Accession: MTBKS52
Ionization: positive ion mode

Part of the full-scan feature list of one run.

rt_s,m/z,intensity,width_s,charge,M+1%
532,100.005,4.1e0,4,-,-
532,145.944,1.8e1,5,-,-
532,102.507,8.1e0,6,-,-
533,176.984,1.0e1,4,-,-
534,236.951,1.9e1,6,-,-
534,170.003,9.1e0,3,-,-
535,159.967,3.0e1,4,-,-
536,141.960,6.5e1,10,-,-
537,184.985,5.6e1,3,-,-
537,130.011,1.6e1,6,-,-
537,101.043,1.1e1,5,-,-
538,143.960,2.4e1,5,-,-
538,101.065,8.7e0,6,-,-
538,259.873,5.1e0,4,-,-
539,187.964,2.0e1,4,-,-
539,140.956,7.1e0,6,-,-
540,112.517,1.9e1,5,-,-
540,102.007,9.0e0,4,-,-
541,143.967,1.9e1,6,-,-
542,119.053,1.1e1,5,-,-
542,144.979,9.8e0,4,-,-
542,432.247,9.1e1,5,-,-
542,404.209,4.9e1,4,-,-
542,174.954,5.1e0,6,-,-
543,223.037,8.1e0,4,-,-
543,100.510,2.8e1,9,-,-
544,154.999,2.8e1,5,-,-
545,128.954,4.4e1,8,-,-
545,105.071,3.1e1,9,-,-
547,112.521,2.1e1,13,-,-
547,156.972,2.1e1,6,-,-
547,145.922,9.2e0,5,-,-
547,139.993,2.1e1,5,-,-
547,113.021,1.8e1,5,-,-
547,172.993,1.6e1,4,-,-
548,121.068,2.9e1,9,-,-
548,222.043,1.2e1,5,-,-
548,113.962,3.3e1,5,-,-
549,141.965,7.3e1,5,-,-
549,143.958,1.8e1,9,-,-
